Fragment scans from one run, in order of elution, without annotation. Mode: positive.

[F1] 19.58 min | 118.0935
   Ion m/z  rel. int.
    90.945         59
   102.928         22
   105.040         48
   111.987         44
   113.969        100
   114.047         56

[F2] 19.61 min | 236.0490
   Ion m/z  rel. int.
    90.947         10
    97.081          9
   106.990         27
   114.984         11
   116.974         11
   117.961          9
   121.047          9
   125.003         29
   125.013         17
   135.968          9
   136.957         10
   151.960          9
   152.996         10
   153.955         11
   158.971         10
   161.982         10
   163.925         11
   165.030         11
   175.019         47
   176.985        100
   177.004         19
   178.999         12
   193.026         40
   193.987         16
   194.993         41
   195.008         11
   195.082          9
   218.199         12

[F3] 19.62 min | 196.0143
   Ion m/z  rel. int.
    93.877         12
   107.051         27
   110.069         27
   110.080         23
   125.003         33
   135.043        100
   135.056         31
   136.059         27
   136.963         13
   138.059         49
   157.142         15
   160.846         12
   161.029         12
   166.929         19
   182.231         15
   182.916         12

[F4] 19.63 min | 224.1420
   Ion m/z  rel. int.
    77.039          6
    79.055          7
    84.961          7
    91.053         77
    91.066         22
    93.069         25
   103.054         10
   110.061          8
   119.044          7
   121.063         11
   121.076          9
   160.075          7
   162.968          8
   163.110          6
   165.055        100
   165.069         18
   166.056         14
   173.006          7
   178.128          6
   181.032          6
   183.056          7
   184.948          6
   184.967          6
   184.977          9
   194.109          7
   196.132          6
   203.938          6
   224.140         22

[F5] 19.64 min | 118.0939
   Ion m/z  rel. int.
    88.054         30
    89.939         30
    96.041         49
    98.000         32
   105.037        100
   111.985         31

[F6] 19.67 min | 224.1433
   Ion m/z  rel. int.
    77.040         15
    89.034         12
    91.055         95
    91.070         20
    92.055         14
    92.065          8
    93.069         59
    94.069         13
   103.052         18
   107.048          9
   119.050         38
   121.065         25
   122.072         10
   139.980          7
   148.973         12
   149.102          9
   155.978         11
   165.055        100
   169.035         20
   176.064          8
   176.975         10
   181.106         13
   195.010         12
   203.202          7
   209.990          8
   220.264          7
   222.083         10
   224.141         30

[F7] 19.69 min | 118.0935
   Ion m/z  rel. int.
    99.097         21
   104.085         16
   105.038        100

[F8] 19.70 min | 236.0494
   Ion m/z  rel. int.
    91.055         15
   102.939         20
   106.990         53
   120.970         18
   121.007         15
   121.079         15
   125.003        100
   125.012         37
   131.985         17
   135.943         52
   135.969         27
   139.016         18
   143.015         18
   145.998         16
   153.954         19
   157.984         15
   160.069         18
   167.973         20
   175.016         40
   176.984         66
   185.934         15
   193.033         22
   193.979         15
   194.995         28
   199.996         16
   200.081         17
   208.962         20
   234.233         17

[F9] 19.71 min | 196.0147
   Ion m/z  rel. int.
    76.931          8
    97.983          8
    99.062         13
   107.047         80
   107.066         14
   120.956         13
   123.024          7
   125.000         10
   131.954         11
   132.974         14
   135.045        100
   135.116          8
   136.047         16
   138.058         11
   143.155          7
   146.966         16
   154.968         14
   165.030         11
   172.115          8
   174.969         13
   174.995          8
   179.795          8
   180.154          7
   191.990         17
   194.081         14

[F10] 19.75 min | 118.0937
   Ion m/z  rel. int.
    72.939         86
    88.043         74
    90.003         57
   103.063         74
   106.045         71
   107.032        100

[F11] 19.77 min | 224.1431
   Ion m/z  rel. int.
    88.039          5
    90.048          7
    91.052         47
    92.061         12
    93.070         25
    95.047         10
    95.085         10
   104.068          9
   105.046         10
   107.047         11
   119.058          7
   121.064         46
   121.084          9
   122.072          5
   141.012          7
   159.806          4
   165.055        100
   165.073         16
   166.967         10
   167.028         11
   180.977          9
   186.929         11
   187.962          6
   198.939          7
   211.929          9
   212.779          5

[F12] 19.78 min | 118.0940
   Ion m/z  rel. int.
    79.975         21
   105.038        100
   106.940         32

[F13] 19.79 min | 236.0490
   Ion m/z  rel. int.
    78.998         11
    84.959         11
    87.948         16
    90.948         14
    92.058         14
   106.993         32
   118.084         17
   120.961         14
   124.996         42
   125.004        100
   130.978         11
   133.004         13
   134.983         15
   137.040         12
   144.964         15
   148.988         13
   148.997         11
   152.996         11
   158.973         14
   164.991         12
   175.016         47
   176.986         86
   183.075         11
   184.929         14
   190.018         13
   193.029         29
   194.997         12
   195.018         18

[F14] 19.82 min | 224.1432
   Ion m/z  rel. int.
    77.044          6
    79.054          8
    81.033          9
    81.041          6
    91.056         62
    92.061         10
    93.070         17
    93.076         18
    94.075          8
    95.050          9
   110.990          7
   119.052         35
   121.064         36
   122.070          9
   126.005          9
   135.836          6
   140.016         11
   149.044          7
   153.981          8
   162.017          8
   165.055        100
   165.069         21
   166.058         14
   182.074          9
   202.993          6
   214.112          5
   217.029          6
   224.144         21

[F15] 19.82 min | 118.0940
   Ion m/z  rel. int.
    72.947         82
    87.905         44
    88.932         67
   100.996         36
   118.095        100

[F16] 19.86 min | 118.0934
   Ion m/z  rel. int.
    72.939         87
   105.043        100

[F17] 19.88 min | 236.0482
   Ion m/z  rel. int.
    78.995          9
   102.948         11
   106.991         17
   120.971         12
   125.004         83
   125.013         18
   132.993         10
   133.973         10
   135.943         11
   147.021          9
   148.023         22
   152.995         27
   153.950         10
   158.971         11
   161.142         13
   162.970         13
   167.052         14
   176.015         11
   176.985        100
   177.028         10
   177.989         12
   179.001          9
   193.029         16
   194.995         17
   203.941         11
   204.129         11
   218.192         13
   219.107         11

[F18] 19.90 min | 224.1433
   Ion m/z  rel. int.
    91.054         27
    93.070         76
    95.047          9
   103.055          6
   120.055         18
   121.065         50
   122.036          7
   122.072          9
   124.998          5
   130.999          4
   142.955          7
   149.042          7
   164.040          8
   165.054        100
   165.071         14
   166.072          6
   167.068          7
   168.039          8
   177.065          6
   178.123         10
   180.950          5
   184.994          6
   196.099          5
   200.933         10

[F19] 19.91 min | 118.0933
   Ion m/z  rel. int.
    89.062         61
    93.934         47
    99.964         74
   105.037         79
   105.059        100
   105.076         71

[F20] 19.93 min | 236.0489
   Ion m/z  rel. int.
    79.001         28
    97.011         16
   106.992         25
   121.103         18
   125.003         90
   134.898         15
   135.945         15
   135.969         40
   136.952         14
   139.022         14
   143.012         15
   145.009         15
   145.965         14
   151.960         16
   152.996         19
   153.019         14
   153.956         16
   158.970         25
   162.983         16
   166.961         14
   170.976         16
   175.013         16
   176.983        100
   179.064         18
   180.111         19
   191.997         16
   193.029         35
   194.996         32

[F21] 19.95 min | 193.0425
   Ion m/z  rel. int.
   105.933         15
   106.078         10
   106.994         21
   107.048         37
   110.999         10
   117.933         12
   124.081         19
   132.951         21
   134.956         19
   135.045        100
   136.049         34
   136.956         15
   148.025         23
   153.167         12
   166.019         19
   170.944         16
   188.921         17

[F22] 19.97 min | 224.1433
   Ion m/z  rel. int.
    91.054         16
    91.062          4
    91.069          5
    92.055         11
    92.064          5
    93.070         35
   103.061          4
   105.049          6
   116.966          5
   120.052          5
   121.064         15
   121.082          6
   122.066          7
   122.982          5
   126.962          6
   135.044          7
   148.967          4
   153.015          5
   165.054        100
   166.057         18
   166.088          5
   166.915          4
   176.979          4
   178.125          5
   179.979          7
   197.027          5
   197.936          5
   200.931          5

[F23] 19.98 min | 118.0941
   Ion m/z  rel. int.
   115.004        100
   115.979         83

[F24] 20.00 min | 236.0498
   Ion m/z  rel. int.
    78.996         13
    90.945         11
    93.068         11
   105.030         10
   106.987         19
   106.994         15
   116.994         11
   125.001         42
   125.009         40
   134.997         12
   135.965         24
   153.015         12
   158.973         10
   161.976         12
   173.087         10
   174.993         15
   175.016         18
   176.985        100
   178.968         15
   178.999         11
   189.991         12
   193.028         49
   193.048         11
   195.023         10
   195.996         12
   207.081         11
   208.967         12
   214.894         13

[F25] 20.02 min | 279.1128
   Ion m/z  rel. int.
    90.948         12
   118.941         17
   118.979         20
   125.963          9
   135.942         22
   136.955         26
   149.023         99
   150.029          9
   150.966         13
   153.955         30
   158.973         21
   162.967         16
   167.031         11
   176.986        100
   177.987         16
   179.002         41
   194.996         29
   195.025          8
   197.009         11
   200.000         10
   203.002         23
   205.023          8
   219.054         17
   219.064         16
   219.088         12
   219.101          7
   236.029          8
   238.048         13

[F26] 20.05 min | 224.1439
   Ion m/z  rel. int.
    79.054          7
    82.965         10
    91.056         52
    93.068        100
    94.068          9
   103.054          7
   117.993          8
   118.043          8
   119.059          7
   121.064         37
   121.091          9
   123.043         12
   125.005          7
   126.049          9
   136.954         10
   145.114         10
   148.977         10
   149.027         10
   154.993          8
   158.973         12
   165.055         92
   165.080         23
   166.054          9
   171.016         11
   177.966          9
   181.989          7
   196.962          8
   222.106          9

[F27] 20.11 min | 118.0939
   Ion m/z  rel. int.
    97.994        100
   110.074         68

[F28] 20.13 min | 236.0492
   Ion m/z  rel. int.
    97.099          7
   106.994         21
   107.005         12
   125.004        100
   132.008          9
   132.066          9
   132.997          7
   135.965         10
   136.950          8
   137.052          8
   139.031          9
   143.010          7
   152.998         29
   153.036          8
   153.960          8
   155.079          8
   155.991          8
   158.967         16
   162.970          8
   165.038         13
   176.983         25
   176.988         28
   176.992         27
   179.001          8
   193.028         22
   193.046          8
   193.932          9
   194.999          8
